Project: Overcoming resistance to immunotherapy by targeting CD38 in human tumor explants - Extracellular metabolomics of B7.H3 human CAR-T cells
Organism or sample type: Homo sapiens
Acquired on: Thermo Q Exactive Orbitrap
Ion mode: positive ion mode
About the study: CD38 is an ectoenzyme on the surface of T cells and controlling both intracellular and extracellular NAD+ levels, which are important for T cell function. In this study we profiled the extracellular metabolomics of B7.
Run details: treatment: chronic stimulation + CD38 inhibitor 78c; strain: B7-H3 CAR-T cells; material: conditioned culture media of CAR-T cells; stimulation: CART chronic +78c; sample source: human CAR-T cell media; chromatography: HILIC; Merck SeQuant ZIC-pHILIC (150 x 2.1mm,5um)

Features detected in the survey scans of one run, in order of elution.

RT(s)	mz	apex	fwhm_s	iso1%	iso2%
1088	434.830	1.6e6	12	-	-
1088	496.831	8.0e5	10	-	-
1088	600.733	6.4e5	10	-	-
1088	558.831	6.0e5	13	-	-
1088	664.795	4.8e5	12	-	-
1088	702.750	3.9e5	10	-	-
1088	556.768	3.2e5	10	-	-
1089	494.768	1.8e6	10	-	-
1089	202.892	9.9e5	15	-	-
1089	80.954	7.7e5	17	-	-
1089	240.886	6.5e5	12	-	-
1089	578.751	4.0e5	10	-	-
1089	346.850	4.0e5	10	-	-
1089	616.706	3.5e5	10	-	-
1089	496.767	3.4e5	9	-	-
1089	160.894	3.3e5	8	-	-
1090	428.796	2.3e6	10	5	20
1090	534.761	7.6e5	9	-	-
1090	144.922	7.2e5	12	-	-
1090	512.805	5.8e5	10	-	-
1090	618.768	3.9e5	10	-	-
1092	388.804	3.5e6	12	4	18
1092	450.804	9.5e5	12	-	-
1092	510.743	9.5e5	10	-	-
1092	472.787	7.4e5	10	-	-
1092	284.876	7.3e5	14	-	-
1092	328.866	6.0e5	13	-	-
1092	488.761	5.1e5	13	-	-
1092	574.805	5.1e5	12	-	-
1092	534.786	4.7e5	10	-	-
1092	244.884	4.6e5	13	-	-
1092	428.821	4.2e5	12	-	-
1092	596.787	4.1e5	10	-	-
1092	344.840	3.6e5	13	-	-
1092	680.769	3.5e5	10	-	-
1092	550.735	3.4e5	9	-	-
1093	404.778	1.3e6	14	-	-
1093	366.822	1.1e6	13	-	-
1093	444.771	1.0e6	12	-	-
1093	382.796	5.6e5	14	-	-
